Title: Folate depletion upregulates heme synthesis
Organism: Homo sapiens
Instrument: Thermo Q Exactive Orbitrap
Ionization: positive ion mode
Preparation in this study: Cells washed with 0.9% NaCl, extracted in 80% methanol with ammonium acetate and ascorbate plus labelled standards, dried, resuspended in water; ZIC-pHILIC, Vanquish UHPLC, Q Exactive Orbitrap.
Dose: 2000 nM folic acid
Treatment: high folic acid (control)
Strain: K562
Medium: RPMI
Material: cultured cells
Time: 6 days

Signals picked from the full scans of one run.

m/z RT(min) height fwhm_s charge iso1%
139.018 10.93 1.4e5 11 - -
257.112 10.93 1.4e5 11 - -
183.113 10.93 1.3e5 30 - -
269.053 10.93 1.2e5 13 - -
187.127 10.93 1.0e5 264 - -
643.926 10.93 1.0e5 9 - -
163.133 10.93 9.9e4 37 - -
256.045 10.93 9.5e4 17 - -
545.951 10.96 1.4e6 13 1 13
547.000 10.96 6.9e5 15 1 23
97.991 10.96 4.6e5 22 - -
708.367 10.96 3.8e5 17 - -
619.948 10.96 3.7e5 26 - -
708.511 10.96 3.6e5 11 - -
219.050 10.96 3.2e5 15 - -
708.224 10.96 2.8e5 15 - -
423.118 10.96 2.7e5 13 - -
619.823 10.96 2.7e5 24 - -
551.954 10.96 2.7e5 19 - -
586.977 10.96 2.5e5 11 - -
708.655 10.96 2.5e5 15 - -
567.970 10.96 2.1e5 15 - -
794.060 10.96 2.1e5 11 - -
271.056 10.96 1.7e5 17 - -
410.026 10.96 1.6e5 13 - -
258.061 10.96 1.2e5 39 - -
286.003 10.96 1.2e5 13 - -
359.085 10.96 1.1e5 11 - -
119.035 10.96 9.5e4 9 - -
693.012 11.00 3.7e5 11 - -
88.039 11.00 3.1e5 24 - -
338.342 11.00 2.3e5 294 - -
714.981 11.00 1.9e5 9 - -
230.030 11.00 1.6e5 15 - -
318.082 11.00 1.5e5 15 - -
420.319 11.00 1.3e5 115 - -
398.169 11.00 1.0e5 22 - -
117.070 11.00 9.2e4 11 - -
314.108 11.04 1.1e6 17 1 12
621.820 11.04 6.8e5 30 - -
176.038 11.04 5.8e5 15 - -
171.040 11.04 4.3e5 17 - -
737.994 11.04 3.7e5 13 1 41
912.005 11.04 2.0e5 11 - -
753.971 11.04 1.5e5 13 - -
207.998 11.04 1.3e5 17 - -
292.982 11.04 1.0e5 9 - -
78.880 11.04 9.4e4 24 - -
132.066 11.07 8.0e5 9 - -
621.946 11.07 4.4e5 28 - -
129.066 11.07 4.0e5 9 - -
114.066 11.07 3.6e5 48 - -
298.097 11.07 2.8e5 11 - -
567.062 11.07 2.8e5 15 - -
622.070 11.07 1.9e5 24 - -
304.066 11.07 1.7e5 15 - -
319.114 11.07 1.7e5 15 - -
274.014 11.07 1.6e5 13 - -
274.971 11.07 1.6e5 9 - -
174.992 11.07 1.2e5 11 - -
309.046 11.07 1.1e5 19 - -
307.033 11.07 1.1e5 9 - -
186.149 11.07 1.1e5 17 - -
349.074 11.07 1.0e5 17 - -
303.047 11.11 9.0e5 22 - -
226.056 11.11 5.4e5 17 - -
366.096 11.11 5.1e5 11 - -
707.000 11.11 3.2e5 13 - -
293.098 11.11 2.2e5 35 - -
713.076 11.11 1.9e5 37 - -
376.051 11.11 1.9e5 19 - -
200.165 11.11 1.7e5 506 - -
994.109 11.11 1.6e5 24 - -
993.306 11.11 1.5e5 28 - -
260.197 11.11 1.3e5 13 - -
232.082 11.11 1.2e5 72 - -
100.039 11.11 1.1e5 44 - -
263.054 11.11 1.1e5 11 - -
347.167 11.11 1.0e5 9 - -
178.951 11.11 9.4e4 11 - -
709.649 11.14 1.4e6 26 1 38
372.545 11.14 1.4e6 13 1 7
710.508 11.14 1.2e6 24 - -
828.424 11.14 1.1e6 26 - -
481.124 11.14 9.9e5 17 1 18
393.078 11.14 8.5e5 17 1 13
231.011 11.14 7.5e5 19 - -
269.040 11.14 6.7e5 13 - -
191.066 11.14 6.5e5 15 - -
827.756 11.14 4.1e5 28 - -
301.067 11.14 4.1e5 15 1 21
421.109 11.14 3.8e5 13 - -
589.045 11.14 3.3e5 17 - -
373.047 11.14 3.0e5 13 2 30
993.507 11.14 2.7e5 28 - -
713.221 11.14 2.7e5 9 - -
358.041 11.14 2.3e5 17 - -
314.098 11.14 2.0e5 9 - -
527.130 11.14 1.9e5 9 - -
426.992 11.14 1.2e5 13 - -
78.913 11.14 1.1e5 11 - -
828.090 11.18 1.6e6 24 - -
621.068 11.18 1.1e6 28 - -
827.923 11.18 1.0e6 24 3 126
744.083 11.18 9.6e5 13 1 26
305.062 11.18 6.5e5 11 - -
828.758 11.18 4.5e5 20 - -
289.114 11.18 2.8e5 41 - -
993.908 11.18 2.8e5 24 - -
354.602 11.18 2.3e5 20 - -
509.119 11.18 2.2e5 11 - -
538.084 11.18 2.2e5 13 - -
712.934 11.18 2.0e5 31 - -
78.881 11.18 1.6e5 20 - -
116.034 11.18 1.6e5 15 - -
207.061 11.18 1.5e5 11 - -
340.087 11.18 1.4e5 9 - -
398.033 11.18 9.6e4 9 - -
177.051 11.22 1.3e6 15 - -
172.061 11.22 2.0e5 13 - -
149.056 11.22 1.7e5 24 - -
364.066 11.22 1.3e5 13 - -
160.024 11.22 1.1e5 9 - -
134.045 11.25 6.3e5 15 - -
710.795 11.25 2.4e5 28 - -
343.040 11.25 1.5e5 15 - -
452.152 11.25 1.3e5 11 - -
316.078 11.25 1.3e5 13 - -
470.162 11.25 1.1e5 9 - -
343.054 11.29 1.2e6 13 1 12
631.171 11.29 1.2e6 11 1 27
225.016 11.29 1.0e6 11 - -
261.037 11.29 8.2e5 13 - -
623.569 11.29 7.7e5 31 - -
287.087 11.29 6.8e5 13 - -
408.161 11.29 6.1e5 13 1 17
158.045 11.29 5.3e5 15 - -
199.033 11.29 5.1e5 13 - -
830.756 11.29 5.1e5 37 - -
457.109 11.29 3.6e5 15 - -
830.923 11.29 3.6e5 41 - -
278.063 11.29 2.4e5 13 - -
993.707 11.29 2.4e5 30 - -
269.077 11.29 2.2e5 13 - -
415.098 11.29 1.9e5 17 - -
241.082 11.29 1.6e5 13 - -
159.040 11.29 1.4e5 13 - -
130.159 11.29 9.7e4 50 - -
712.220 11.32 1.5e6 28 - -
712.363 11.32 1.2e6 41 - -
712.077 11.32 1.1e6 33 - -
127.039 11.32 1.1e6 13 - -
623.319 11.32 1.0e6 31 - -
243.026 11.32 1.0e6 15 - -
283.019 11.32 9.5e5 13 1 6
712.507 11.32 9.0e5 44 - -
623.444 11.32 8.0e5 39 - -
140.995 11.32 7.3e5 13 - -
623.193 11.32 6.6e5 35 2 75
207.006 11.32 5.9e5 13 - -
98.984 11.32 5.0e5 15 - -
330.093 11.32 4.8e5 15 1 12
243.073 11.32 3.8e5 15 - -
623.819 11.32 3.3e5 17 - -
623.067 11.32 3.1e5 28 - -
362.119 11.32 2.6e5 13 - -
299.051 11.32 2.4e5 13 - -
315.174 11.32 2.1e5 277 - -
679.205 11.32 1.9e5 11 - -
831.423 11.32 1.6e5 24 - -
110.035 11.32 1.6e5 13 - -
298.053 11.32 1.6e5 15 - -
281.099 11.32 1.5e5 37 - -
245.077 11.32 1.2e5 22 - -
172.116 11.32 1.1e5 137 - -
538.168 11.32 1.1e5 9 - -
409.102 11.32 9.9e4 9 - -
334.077 11.32 9.9e4 13 - -
187.000 11.36 1.4e6 15 - -
712.650 11.36 5.8e5 35 - -
711.934 11.36 3.9e5 33 - -
712.792 11.36 3.5e5 22 - -
208.982 11.36 3.4e5 15 - -
830.589 11.36 3.2e5 28 2 96
449.078 11.36 2.8e5 15 - -
746.099 11.36 2.5e5 17 1 27
380.082 11.36 2.5e5 15 - -
406.062 11.36 2.4e5 17 - -
831.257 11.36 1.9e5 15 - -
333.058 11.36 1.7e5 22 - -
623.944 11.36 1.3e5 22 - -
996.906 11.36 1.1e5 17 - -
279.159 11.36 1.0e5 474 - -
244.093 11.36 9.9e4 15 - -
404.026 11.40 3.5e5 17 - -
230.964 11.40 1.1e5 13 - -
321.093 11.40 1.0e5 22 - -
996.706 11.40 9.6e4 17 - -
260.053 11.40 9.4e4 9 - -
157.025 11.43 4.8e5 13 - -
257.077 11.43 2.1e5 22 - -
121.003 11.43 1.5e5 13 - -
313.065 11.43 1.2e5 11 - -
410.094 11.43 1.1e5 13 - -
139.014 11.43 1.0e5 11 - -
263.087 11.47 3.0e5 24 - -
284.197 11.47 2.4e5 41 - -
292.066 11.47 1.3e5 26 - -
374.156 11.47 1.2e5 13 - -
437.097 11.47 9.8e4 11 - -
484.277 11.51 7.1e5 20 1 24
181.009 11.51 1.9e5 20 - -
197.092 11.51 1.7e5 44 - -
713.220 11.51 1.5e5 9 - -
314.048 11.51 1.3e5 20 - -
271.056 11.51 1.2e5 15 - -
290.146 11.54 1.1e6 13 1 11
323.069 11.54 3.5e5 15 2 27
360.140 11.54 1.6e5 13 - -
278.098 11.54 1.4e5 15 - -
262.139 11.54 1.3e5 13 - -
330.043 11.54 1.2e5 20 - -
290.098 11.58 4.8e5 20 - -
645.132 11.58 1.9e5 13 - -
330.073 11.58 1.7e5 28 - -
325.088 11.58 1.3e5 24 - -
206.152 11.58 9.9e4 15 - -
351.067 11.62 1.2e6 13 1 11
340.081 11.62 9.4e5 13 1 11
139.087 11.62 6.7e5 28 1 9
175.144 11.62 2.0e5 15 - -
340.028 11.62 1.6e5 35 - -
329.059 11.62 1.2e5 13 - -
158.165 11.65 2.3e5 46 - -
308.109 11.65 1.1e5 22 - -
349.088 11.65 1.0e5 20 - -
234.077 11.69 4.8e5 20 - -
359.107 11.69 1.6e5 15 - -
89.107 11.69 1.2e5 26 - -
184.083 11.69 1.1e5 9 - -
489.966 11.69 1.0e5 11 - -
250.051 11.69 9.3e4 15 - -
238.038 11.73 8.9e5 13 1 8
168.990 11.73 3.0e5 13 - -
72.081 11.73 2.3e5 26 - -
206.055 11.73 1.7e5 44 - -
467.997 11.73 1.6e5 15 - -
203.151 11.76 8.2e5 20 - -
494.108 11.76 5.1e5 13 1 22
129.139 11.76 4.1e5 20 - -
657.124 11.76 2.6e5 17 - -
150.979 11.76 2.0e5 11 - -
538.128 11.76 1.3e5 13 - -
993.909 11.76 1.3e5 13 - -
326.057 11.76 1.3e5 11 - -
70.571 11.76 1.2e5 9 - -
175.119 11.76 1.0e5 22 - -
710.794 11.76 1.0e5 13 - -
277.103 11.80 1.3e6 13 1 11
484.117 11.80 9.4e5 13 1 17
231.044 11.80 6.3e5 13 - -
188.176 11.80 6.0e5 39 - -
259.092 11.80 5.3e5 13 - -
651.110 11.80 3.2e5 15 1 27
275.567 11.80 2.7e5 13 - -
298.570 11.80 2.5e5 15 - -
355.074 11.80 2.1e5 15 - -
194.118 11.80 2.0e5 323 - -
454.098 11.80 1.7e5 13 - -
185.038 11.80 1.6e5 13 - -
215.223 11.80 1.3e5 15 - -
269.567 11.80 1.3e5 13 - -
112.112 11.80 1.2e5 15 - -
399.145 11.80 1.1e5 24 - -
162.076 11.83 4.7e5 72 - -
285.072 11.83 4.5e5 15 - -
344.181 11.83 2.5e5 11 - -
226.180 11.83 2.0e5 417 - -
385.134 11.83 1.9e5 15 - -
248.077 11.83 9.3e4 15 - -
621.820 11.87 2.1e5 17 - -
590.090 11.87 1.7e5 15 - -
184.065 11.87 1.4e5 13 - -
211.003 11.87 1.0e5 9 - -
180.087 11.91 4.8e5 68 - -
388.110 11.91 1.8e5 15 - -
219.098 11.91 1.7e5 30 - -
144.066 11.91 1.6e5 83 - -
195.025 11.91 1.4e5 11 - -
241.155 11.91 1.2e5 465 - -
249.072 11.94 1.0e6 13 1 9
331.077 11.94 7.2e5 15 1 14
259.021 11.94 5.6e5 15 - -
279.082 11.94 3.0e5 17 - -
228.232 11.94 1.4e5 454 - -
277.032 11.94 1.3e5 15 - -
171.040 11.94 1.0e5 9 - -
215.030 11.94 1.0e5 11 - -
519.110 11.98 6.6e5 13 1 21
499.003 11.98 3.2e5 15 - -
528.926 11.98 1.9e5 13 - -
321.093 11.98 1.8e5 13 - -
520.972 11.98 1.2e5 13 - -
540.934 11.98 1.2e5 13 - -
547.142 11.98 1.2e5 11 - -
355.098 11.98 1.1e5 28 - -
214.180 11.98 1.1e5 360 - -
216.050 11.98 9.8e4 50 - -
239.139 12.02 1.1e6 167 1 13
344.061 12.02 1.0e6 13 1 14
547.973 12.02 7.4e5 17 1 21
444.032 12.02 6.0e5 28 - -
523.973 12.02 4.9e5 17 1 17
228.196 12.02 4.1e5 388 - -
524.956 12.02 3.6e5 17 1 21
522.923 12.02 3.2e5 13 - -
320.062 12.02 3.1e5 20 - -
243.026 12.02 3.0e5 17 - -
172.024 12.02 2.4e5 41 - -
563.950 12.02 2.4e5 15 - -
312.035 12.02 2.1e5 24 - -
97.029 12.02 1.8e5 17 - -
380.084 12.02 1.6e5 11 - -
375.224 12.02 1.5e5 17 - -
990.917 12.02 1.5e5 11 - -
155.107 12.02 1.3e5 472 - -
227.055 12.02 1.3e5 100 - -
139.018 12.02 1.2e5 52 - -
302.051 12.02 1.1e5 15 - -
968.945 12.02 1.1e5 9 - -
126.055 12.02 1.1e5 72 - -
421.109 12.02 1.0e5 17 - -
337.088 12.02 1.0e5 11 - -
474.992 12.02 1.0e5 11 - -
173.056 12.02 1.0e5 17 - -
97.027 12.02 9.9e4 15 - -
186.149 12.02 9.2e4 98 - -
261.072 12.02 9.1e4 15 - -
188.116 12.05 3.0e5 15 - -
338.065 12.05 2.7e5 13 - -
225.016 12.05 2.2e5 15 - -
176.995 12.05 1.5e5 15 - -
320.054 12.05 1.2e5 11 - -
621.943 12.05 1.2e5 15 - -
158.045 12.05 9.2e4 57 - -
269.029 12.09 6.6e5 20 - -
824.972 12.09 4.0e5 13 - -
310.009 12.09 3.5e5 13 - -
127.039 12.09 3.3e5 17 - -
292.982 12.09 2.8e5 13 - -
846.945 12.09 2.0e5 15 - -
207.006 12.09 1.9e5 15 - -
308.044 12.09 1.7e5 20 - -
234.185 12.09 1.6e5 366 - -
304.982 12.09 1.4e5 15 - -
225.039 12.09 1.4e5 33 - -
441.099 12.09 1.3e5 13 - -
400.970 12.09 1.2e5 15 - -
408.078 12.09 1.1e5 11 - -
362.985 12.12 1.3e6 17 1 9
210.061 12.12 7.2e5 13 - -
277.199 12.12 5.4e5 524 - -
193.035 12.12 2.3e5 13 - -
680.999 12.12 2.3e5 13 - -
264.071 12.12 2.2e5 13 - -
702.982 12.12 2.0e5 13 - -
175.024 12.12 1.7e5 13 - -
147.029 12.12 1.5e5 11 - -
129.018 12.12 1.3e5 11 - -
139.003 12.12 1.1e5 11 - -
390.103 12.16 1.3e6 15 1 17
345.045 12.16 1.1e6 13 1 15
362.072 12.16 1.1e6 13 1 12
266.967 12.16 7.0e5 44 - -
194.085 12.16 4.7e5 200 - -
172.133 12.16 3.2e5 526 - -
256.030 12.16 3.1e5 15 - -
313.019 12.16 2.6e5 13 - -
448.109 12.16 2.0e5 15 - -
304.066 12.16 1.7e5 26 - -
297.057 12.16 1.5e5 13 - -
154.086 12.16 9.9e4 107 - -
117.070 12.16 9.5e4 57 - -
383.001 12.20 1.1e5 13 - -
230.990 12.20 1.1e5 15 - -
184.066 12.20 1.0e5 15 - -
100.039 12.20 1.0e5 411 - -
301.067 12.23 1.4e6 15 1 12
243.061 12.23 3.7e5 15 - -
367.028 12.23 2.2e5 13 - -
464.082 12.27 4.4e5 15 1 14
371.014 12.27 2.3e5 17 - -
384.967 12.27 1.6e5 42 - -
505.961 12.31 1.2e6 17 1 23
199.108 12.31 1.1e6 26 1 10
353.003 12.31 5.3e5 20 - -
273.072 12.31 4.9e5 13 1 11
364.203 12.31 2.7e5 20 2 36
606.085 12.31 1.9e5 15 - -
287.087 12.31 1.2e5 17 - -
